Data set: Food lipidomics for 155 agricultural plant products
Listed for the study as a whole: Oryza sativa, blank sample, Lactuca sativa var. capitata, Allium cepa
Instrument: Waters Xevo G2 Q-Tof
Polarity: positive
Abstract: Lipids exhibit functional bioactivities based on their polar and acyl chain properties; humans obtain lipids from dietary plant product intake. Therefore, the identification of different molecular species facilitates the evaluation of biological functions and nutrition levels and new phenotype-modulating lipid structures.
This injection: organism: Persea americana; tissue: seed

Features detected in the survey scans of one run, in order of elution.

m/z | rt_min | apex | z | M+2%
692.6074 | 4.81 | 6.3e2 | - | -
337.2740 | 4.84 | 1.7e3 | - | -
677.5952 | 4.84 | 1.2e3 | - | -
190.9585 | 4.84 | 1.1e3 | - | -
640.5019 | 4.84 | 8.9e2 | - | -
147.9338 | 4.84 | 7.2e2 | - | -
705.5799 | 4.84 | 6.0e2 | - | -
129.1034 | 4.84 | 4.0e2 | - | -
826.6460 | 4.86 | 1.7e3 | - | -
629.5154 | 4.86 | 9.8e2 | - | -
596.5352 | 4.86 | 7.7e2 | - | -
864.6505 | 4.86 | 4.9e2 | - | -
692.5824 | 4.86 | 3.6e2 | - | -
854.6257 | 4.86 | 3.6e2 | - | -
285.2595 | 4.86 | 3.3e2 | - | -
842.6667 | 4.88 | 1.7e3 | 1 | -
831.5741 | 4.88 | 8.4e2 | - | -
665.5829 | 4.88 | 5.8e2 | - | -
840.6299 | 4.88 | 5.5e2 | - | -
631.5311 | 4.88 | 5.4e2 | - | -
826.6327 | 4.90 | 1.6e3 | - | -
149.9307 | 4.90 | 1.5e3 | - | -
800.6141 | 4.90 | 9.3e2 | - | -
297.2728 | 4.90 | 5.4e2 | - | -
683.5445 | 4.90 | 4.6e2 | - | -
199.1699 | 4.90 | 4.2e2 | - | -
275.2463 | 4.90 | 3.7e2 | - | -
322.2838 | 4.90 | 1.1e3 | - | -
599.5011 | 4.90 | 8.3e2 | 1 | -
650.5666 | 4.90 | 8.3e2 | - | -
1194.8356 | 4.90 | 5.8e2 | - | -
736.6354 | 4.90 | 4.7e2 | - | -
559.5077 | 4.91 | 8.5e2 | - | -
677.5769 | 4.91 | 8.0e2 | - | -
764.6385 | 4.91 | 3.3e2 | - | -
612.1895 | 4.91 | 1.0e3 | - | -
666.6009 | 4.91 | 7.4e2 | - | -
838.6037 | 4.91 | 5.0e2 | - | -
772.6060 | 4.91 | 3.3e2 | - | -
681.5424 | 4.92 | 1.0e3 | - | -
611.1926 | 4.92 | 1.0e3 | - | -
170.1283 | 4.92 | 1.0e3 | - | -
423.4141 | 4.92 | 1.0e3 | - | -
623.5288 | 4.92 | 6.7e2 | - | -
717.6101 | 4.92 | 5.7e2 | - | -
125.1080 | 4.92 | 3.4e2 | - | -
614.4871 | 4.92 | 4.4e2 | - | -
167.0362 | 4.92 | 4.0e2 | - | -
718.5432 | 4.92 | 3.8e2 | - | -
147.9333 | 4.93 | 1.2e3 | - | -
323.2962 | 4.93 | 1.0e3 | - | -
675.5418 | 4.93 | 9.1e2 | 1 | -
339.2873 | 4.93 | 6.8e2 | - | -
311.2558 | 4.93 | 4.7e2 | - | -
718.6213 | 4.93 | 4.6e2 | - | -
692.6206 | 4.93 | 4.3e2 | - | -
549.4824 | 4.93 | 4.2e2 | - | -
627.4917 | 4.93 | 4.2e2 | - | -
683.5558 | 4.93 | 3.8e2 | - | -
756.5469 | 4.93 | 4.7e2 | - | -
674.5312 | 4.94 | 1.2e3 | - | -
585.5367 | 4.94 | 8.9e2 | - | -
842.6659 | 4.94 | 7.2e2 | - | -
716.5188 | 4.94 | 6.3e2 | - | -
337.2752 | 4.94 | 4.4e2 | - | -
392.2866 | 4.94 | 5.7e2 | - | -
113.0582 | 4.94 | 4.7e2 | - | -
319.2628 | 4.94 | 9.4e2 | - | -
658.5470 | 4.94 | 7.6e2 | - | -
128.1086 | 4.94 | 6.6e2 | - | -
183.1454 | 4.94 | 5.6e2 | - | -
589.4897 | 4.94 | 5.5e2 | - | -
199.1748 | 4.94 | 4.6e2 | - | -
585.5273 | 4.95 | 8.5e2 | - | -
844.6794 | 4.95 | 4.7e2 | - | -
678.5759 | 4.95 | 4.6e2 | - | -
279.1536 | 4.95 | 4.5e2 | - | -
692.5161 | 4.95 | 3.8e2 | - | -
692.6071 | 4.95 | 1.0e3 | - | -
631.5114 | 4.95 | 9.9e2 | - | -
766.6556 | 4.95 | 6.5e2 | 1 | -
707.5917 | 4.95 | 5.3e2 | - | -
792.6583 | 4.95 | 4.0e2 | - | -
391.2920 | 4.96 | 1.2e3 | - | -
772.5832 | 4.96 | 1.1e3 | - | -
820.6307 | 4.96 | 9.0e2 | - | -
656.5369 | 4.96 | 7.2e2 | - | -
640.5417 | 4.96 | 4.2e2 | - | -
781.6313 | 4.96 | 4.1e2 | - | -
657.5406 | 4.96 | 1.1e3 | - | -
718.5319 | 4.96 | 6.6e2 | - | -
690.5130 | 4.96 | 4.5e2 | - | -
245.2289 | 4.96 | 3.6e2 | - | -
188.9590 | 4.97 | 9.8e2 | - | -
301.2557 | 4.98 | 9.0e2 | - | -
821.6324 | 4.98 | 8.4e2 | - | -
693.6157 | 4.98 | 5.2e2 | - | -
129.1033 | 4.98 | 5.0e2 | - | -
800.6022 | 4.98 | 4.8e2 | - | -
843.6828 | 4.98 | 4.7e2 | - | -
139.1244 | 4.98 | 4.0e2 | - | -
643.5690 | 4.98 | 1.5e3 | - | -
780.6416 | 4.98 | 9.8e2 | - | -
694.6267 | 4.98 | 7.0e2 | - | -
756.5679 | 4.98 | 4.2e2 | - | -
870.6124 | 4.98 | 3.5e2 | - | -
662.5733 | 4.98 | 1.4e3 | - | -
844.6298 | 4.98 | 6.5e2 | - | -
691.5979 | 4.98 | 6.4e2 | - | -
679.6133 | 4.98 | 5.8e2 | - | -
676.5894 | 4.98 | 5.4e2 | - | -
297.2797 | 4.98 | 5.2e2 | - | -
392.2864 | 4.98 | 4.2e2 | - | -
183.1502 | 4.98 | 4.0e2 | - | -
111.0935 | 4.98 | 3.6e2 | - | -
815.6472 | 4.99 | 1.1e3 | - | -
845.6166 | 4.99 | 8.6e2 | 1 | -
692.5862 | 4.99 | 7.3e2 | - | -
624.5209 | 4.99 | 4.8e2 | - | -
279.1581 | 4.99 | 4.6e2 | - | -
716.5208 | 4.99 | 4.5e2 | - | -
697.5402 | 4.99 | 4.2e2 | - | -
680.6003 | 4.99 | 3.4e2 | - | -
820.6050 | 4.99 | 9.8e2 | - | -
800.6348 | 4.99 | 7.2e2 | - | -
733.5994 | 4.99 | 6.3e2 | - | -
624.5516 | 4.99 | 4.7e2 | - | -
247.2424 | 4.99 | 4.4e2 | - | -
735.6268 | 4.99 | 4.2e2 | 1 | -
677.6057 | 4.99 | 4.1e2 | - | -
708.5872 | 4.99 | 3.3e2 | - | -
762.6008 | 5.00 | 1.3e3 | - | -
311.2601 | 5.00 | 9.3e2 | - | -
675.5611 | 5.00 | 5.6e2 | - | -
644.5882 | 5.00 | 4.6e2 | - | -
840.6417 | 5.00 | 4.4e2 | - | -
618.5327 | 5.00 | 4.0e2 | - | -
167.0349 | 5.00 | 3.8e2 | - | -
677.5871 | 5.00 | 3.6e2 | - | -
819.6755 | 5.00 | 5.7e2 | - | -
663.5827 | 5.01 | 8.5e2 | - | -
844.6018 | 5.01 | 1.7e3 | - | -
720.6105 | 5.01 | 7.3e2 | - | -
311.2542 | 5.01 | 5.6e2 | - | -
297.2752 | 5.01 | 4.7e2 | - | -
734.6236 | 5.01 | 4.4e2 | - | -
340.2939 | 5.01 | 3.5e2 | - | -
197.1576 | 5.02 | 5.0e2 | - | -
207.1639 | 5.02 | 4.9e2 | - | -
170.1297 | 5.02 | 1.0e3 | - | -
113.0601 | 5.02 | 5.8e2 | - | -
675.5471 | 5.02 | 4.0e2 | - | -
773.5922 | 5.02 | 3.3e2 | - | -
669.6196 | 5.04 | 1.1e3 | - | -
750.5360 | 5.04 | 9.2e2 | - | -
796.5749 | 5.04 | 8.9e2 | - | -
681.5773 | 5.04 | 8.2e2 | - | -
751.5243 | 5.04 | 8.0e2 | - | -
736.5356 | 5.04 | 7.6e2 | - | -
169.1332 | 5.04 | 6.4e2 | - | -
790.6138 | 5.04 | 4.4e2 | - | -
301.2492 | 5.04 | 4.2e2 | - | -
639.5728 | 5.06 | 1.2e3 | - | -
594.5232 | 5.06 | 1.2e3 | 1 | -
759.5320 | 5.06 | 1.0e3 | - | -
657.5432 | 5.06 | 1.0e3 | - | -
674.5351 | 5.06 | 1.0e3 | - | -
322.2807 | 5.06 | 9.0e2 | - | -
756.5518 | 5.06 | 5.5e2 | - | -
717.6189 | 5.06 | 4.4e2 | - | -
712.5919 | 5.06 | 4.1e2 | - | -
810.5810 | 5.08 | 1.2e3 | - | -
694.4919 | 5.08 | 9.9e2 | - | -
594.5171 | 5.08 | 9.0e2 | 1 | -
736.5021 | 5.08 | 6.8e2 | - | -
673.5338 | 5.08 | 5.6e2 | - | -
718.6150 | 5.08 | 5.5e2 | - | -
870.6133 | 5.08 | 3.8e2 | - | -
301.2116 | 5.08 | 3.7e2 | - | -
593.5069 | 5.10 | 1.2e3 | - | -
799.6051 | 5.10 | 9.1e2 | - | -
816.6375 | 5.10 | 9.0e2 | - | -
323.2903 | 5.10 | 8.5e2 | - | -
690.4996 | 5.10 | 5.0e2 | - | -
718.6425 | 5.10 | 4.1e2 | - | -
813.6192 | 5.10 | 4.1e2 | - | -
681.5982 | 5.10 | 3.5e2 | - | -
660.5578 | 5.11 | 4.4e2 | - | -
167.0350 | 5.13 | 6.1e2 | - | -
610.6164 | 5.13 | 5.6e2 | - | -
624.6295 | 5.15 | 1.8e3 | - | -
679.6051 | 5.15 | 1.6e3 | - | -
706.5979 | 5.15 | 1.2e3 | - | -
391.2790 | 5.15 | 1.0e3 | - | -
665.5931 | 5.15 | 1.0e3 | - | -
693.5957 | 5.15 | 7.6e2 | - | -
710.5841 | 5.15 | 7.4e2 | 1 | -
812.5907 | 5.15 | 4.4e2 | - | -
752.6164 | 5.15 | 4.0e2 | - | -
149.9314 | 5.16 | 1.0e3 | - | -
1261.0289 | 5.16 | 4.9e2 | - | -
277.2481 | 5.16 | 3.5e2 | - | -
657.4900 | 5.18 | 1.3e3 | 1 | -
338.3401 | 5.18 | 7.7e2 | - | -
602.5152 | 5.18 | 6.9e2 | - | -
188.9650 | 5.18 | 6.8e2 | - | -
692.5332 | 5.18 | 3.5e2 | - | -
654.5937 | 5.19 | 6.5e2 | - | -
1092.7835 | 5.19 | 6.3e2 | - | -
301.2189 | 5.19 | 4.0e2 | - | -
811.6118 | 5.19 | 3.7e2 | - | -
339.2873 | 5.20 | 8.3e2 | - | -
170.1261 | 5.21 | 1.1e3 | - | -
716.5254 | 5.21 | 4.4e2 | - | -
719.5594 | 5.21 | 3.8e2 | - | -
718.5464 | 5.22 | 5.6e2 | - | -
660.5677 | 5.22 | 3.8e2 | - | -
718.5961 | 5.22 | 1.5e3 | 1 | -
323.2949 | 5.22 | 1.2e3 | - | -
683.5468 | 5.22 | 5.3e2 | - | -
562.5289 | 5.22 | 4.4e2 | - | -
886.6607 | 5.22 | 4.2e2 | - | -
170.1357 | 5.22 | 3.8e2 | - | -
762.6139 | 5.22 | 3.7e2 | - | -
794.6719 | 5.23 | 5.5e2 | - | -
662.5641 | 5.23 | 1.6e3 | - | -
893.5411 | 5.23 | 1.4e3 | - | -
652.5820 | 5.23 | 9.4e2 | - | -
762.5709 | 5.23 | 9.0e2 | - | -
188.9578 | 5.24 | 1.0e3 | - | -
812.6303 | 5.24 | 9.4e2 | - | -
171.1449 | 5.24 | 9.1e2 | - | -
650.5632 | 5.24 | 7.9e2 | - | -
719.5923 | 5.24 | 5.0e2 | - | -
322.2749 | 5.24 | 4.7e2 | - | -
319.2644 | 5.24 | 4.0e2 | - | -
792.6322 | 5.24 | 3.7e2 | - | -
279.0953 | 5.24 | 3.4e2 | - | -
894.5432 | 5.24 | 1.3e3 | 1 | -
662.5733 | 5.24 | 1.3e3 | 1 | -
718.5597 | 5.24 | 8.0e2 | - | -
841.6498 | 5.24 | 7.0e2 | - | -
552.4298 | 5.24 | 6.3e2 | - | -
612.5581 | 5.24 | 6.0e2 | - | -
759.5449 | 5.24 | 5.3e2 | - | -
621.5307 | 5.24 | 4.3e2 | - | -
190.9584 | 5.25 | 1.2e3 | - | -
561.5248 | 5.25 | 9.2e2 | - | -
207.1617 | 5.25 | 4.5e2 | - | -
392.2925 | 5.25 | 4.1e2 | - | -
788.6122 | 5.26 | 1.1e3 | - | -
787.6150 | 5.26 | 1.0e3 | - | -
785.5776 | 5.26 | 9.8e2 | - | -
169.1342 | 5.26 | 7.7e2 | - | -
688.4942 | 5.26 | 5.9e2 | - | -
847.7016 | 5.27 | 1.0e3 | - | -
624.5543 | 5.27 | 1.0e3 | - | -
666.6079 | 5.27 | 7.5e2 | - | -
207.1541 | 5.27 | 4.0e2 | - | -
840.6565 | 5.28 | 1.0e3 | - | -
698.6356 | 5.28 | 9.4e2 | - | -
783.5715 | 5.28 | 9.3e2 | - | -
129.1015 | 5.28 | 5.3e2 | - | -
904.7376 | 5.28 | 3.8e2 | - | -
111.0911 | 5.28 | 3.6e2 | - | -
589.5550 | 5.28 | 3.4e2 | - | -
663.5657 | 5.29 | 5.3e2 | - | -
882.6475 | 5.29 | 5.1e2 | - | -
903.7807 | 5.29 | 4.2e2 | 1 | -
814.6258 | 5.30 | 1.0e3 | - | -
847.6736 | 5.30 | 8.4e2 | - | -
625.5526 | 5.30 | 5.1e2 | - | -
772.5815 | 5.30 | 4.2e2 | - | -
128.1098 | 5.30 | 3.7e2 | - | -
785.6026 | 5.31 | 7.8e2 | - | -
903.7562 | 5.31 | 5.3e2 | - | -
296.2694 | 5.31 | 4.7e2 | - | -
659.5516 | 5.31 | 4.3e2 | 1 | -
664.5822 | 5.32 | 1.2e3 | - | -
870.7077 | 5.32 | 7.4e2 | - | -
587.5273 | 5.32 | 6.7e2 | - | -
586.5353 | 5.32 | 6.3e2 | - | -
868.6512 | 5.32 | 6.2e2 | - | -
625.5634 | 5.32 | 5.9e2 | - | -
678.6175 | 5.32 | 4.8e2 | - | -
692.5743 | 5.32 | 3.3e2 | - | -
787.5997 | 5.33 | 1.5e3 | - | -
678.5835 | 5.33 | 1.2e3 | - | -
586.5441 | 5.33 | 9.5e2 | - | -
171.1506 | 5.33 | 9.2e2 | - | -
788.5870 | 5.33 | 8.9e2 | - | -
1018.7533 | 5.33 | 5.0e2 | 1 | -
1019.7337 | 5.33 | 3.4e2 | - | -
641.5076 | 5.33 | 8.7e2 | 1 | -
392.2873 | 5.33 | 5.8e2 | - | -
774.5931 | 5.33 | 3.6e2 | - | -
858.6405 | 5.34 | 1.1e3 | - | -
1119.8143 | 5.34 | 1.0e3 | - | -
427.3812 | 5.34 | 5.4e2 | - | -
782.5638 | 5.35 | 1.5e3 | - | -
756.5502 | 5.35 | 5.7e2 | - | -
840.6371 | 5.35 | 4.8e2 | - | -
627.5516 | 5.35 | 4.1e2 | - | -
1118.8018 | 5.35 | 1.7e3 | - | -
149.9290 | 5.35 | 8.9e2 | - | -
190.9553 | 5.35 | 8.8e2 | - | -
685.5775 | 5.35 | 8.2e2 | - | -
690.5082 | 5.35 | 6.9e2 | - | -
626.5183 | 5.35 | 3.7e2 | - | -
714.5084 | 5.35 | 3.4e2 | - | -
685.2016 | 5.36 | 1.2e3 | - | -
812.6193 | 5.36 | 5.1e2 | - | -
686.2070 | 5.37 | 1.0e3 | - | -
784.6149 | 5.37 | 6.5e2 | - | -
657.6154 | 5.37 | 4.7e2 | - | -
641.5915 | 5.38 | 9.3e2 | 1 | -
634.4878 | 5.38 | 8.2e2 | - | -
788.6161 | 5.38 | 7.4e2 | - | -
167.0317 | 5.38 | 4.3e2 | - | -
1212.0358 | 5.39 | 9.6e2 | 1 | -
676.5557 | 5.39 | 7.6e2 | - | -
619.5356 | 5.39 | 5.7e2 | - | -
601.5350 | 5.39 | 5.3e2 | - | -
338.3438 | 5.39 | 4.4e2 | - | -
633.4880 | 5.40 | 1.2e3 | - | -
682.6033 | 5.40 | 1.2e3 | - | -
551.4961 | 5.40 | 6.3e2 | - | -
303.2688 | 5.40 | 3.4e2 | - | -
668.5825 | 5.41 | 5.3e2 | - | -
183.1447 | 5.41 | 3.4e2 | - | -
219.1708 | 5.42 | 8.0e2 | - | -
1068.7943 | 5.42 | 5.6e2 | 1 | -
628.5801 | 5.42 | 4.6e2 | - | -
663.5730 | 5.42 | 4.5e2 | - | -
692.5211 | 5.42 | 4.2e2 | - | -
700.6429 | 5.43 | 1.6e3 | 1 | -
615.5702 | 5.43 | 5.7e2 | - | -
848.6641 | 5.44 | 1.3e3 | 1 | -
783.5797 | 5.44 | 7.2e2 | - | -
808.6749 | 5.45 | 1.0e3 | - | -
809.6582 | 5.45 | 6.9e2 | 1 | -
787.5902 | 5.45 | 5.9e2 | - | -
814.6479 | 5.45 | 4.3e2 | - | -
111.0905 | 5.45 | 3.3e2 | - | -
666.5992 | 5.46 | 1.4e3 | - | -
858.6395 | 5.46 | 6.9e2 | - | -
679.5990 | 5.47 | 1.6e3 | - | -
622.5481 | 5.47 | 8.7e2 | - | -
295.2597 | 5.47 | 7.8e2 | - | -
722.6242 | 5.47 | 3.3e2 | - | -
873.6427 | 5.48 | 9.7e2 | - | -
622.5593 | 5.48 | 8.5e2 | - | -
1003.7374 | 5.48 | 7.1e2 | - | -
641.5776 | 5.48 | 5.5e2 | - | -
323.2952 | 5.48 | 4.3e2 | - | -
754.6691 | 5.48 | 4.2e2 | - | -
713.6334 | 5.48 | 3.5e2 | - | -
669.4197 | 5.48 | 3.5e2 | - | -
694.6005 | 5.49 | 1.5e3 | 1 | -
872.6514 | 5.49 | 1.5e3 | - | -
666.5710 | 5.49 | 1.1e3 | - | -
659.4986 | 5.49 | 1.0e3 | - | -
709.6234 | 5.49 | 5.4e2 | - | -
1004.7646 | 5.49 | 4.7e2 | - | -
666.6093 | 5.50 | 1.7e3 | 1 | -
1019.7832 | 5.50 | 1.1e3 | 1 | -
785.5889 | 5.50 | 9.9e2 | - | -
295.2658 | 5.50 | 8.1e2 | - | -
1264.0848 | 5.50 | 4.8e2 | - | -
1002.7530 | 5.51 | 1.8e3 | - | -
391.2901 | 5.51 | 1.2e3 | - | -
696.6476 | 5.51 | 1.1e3 | - | -
169.1305 | 5.51 | 7.5e2 | - | -
604.5322 | 5.51 | 7.4e2 | - | -
842.6787 | 5.51 | 6.5e2 | - | -
657.5067 | 5.51 | 6.0e2 | - | -
840.6704 | 5.52 | 5.7e2 | - | -
712.6140 | 5.52 | 4.9e2 | - | -
129.1031 | 5.52 | 3.3e2 | - | -
764.6309 | 5.53 | 3.9e2 | - | -
754.6540 | 5.54 | 3.9e2 | - | -
111.0943 | 5.54 | 3.9e2 | - | -
125.1054 | 5.54 | 4.4e2 | - | -
894.6094 | 5.54 | 3.8e2 | - | -
668.6209 | 5.54 | 3.6e2 | - | -
1033.7655 | 5.54 | 3.5e2 | - | -
881.6885 | 5.55 | 1.4e3 | - | -
761.5977 | 5.55 | 1.2e3 | - | -
1003.7582 | 5.55 | 6.9e2 | - | -
171.1506 | 5.55 | 6.5e2 | - | -
716.5274 | 5.55 | 4.6e2 | 1 | -
199.1694 | 5.55 | 3.8e2 | - | -
697.6264 | 5.55 | 3.4e2 | - | -
167.0348 | 5.55 | 3.4e2 | - | -
707.6134 | 5.55 | 3.4e2 | - | -
680.5730 | 5.55 | 1.8e3 | - | -
719.6090 | 5.55 | 9.4e2 | - | -
188.9520 | 5.55 | 6.5e2 | - | -
783.5651 | 5.55 | 6.4e2 | - | -
789.6304 | 5.55 | 3.7e2 | - | -
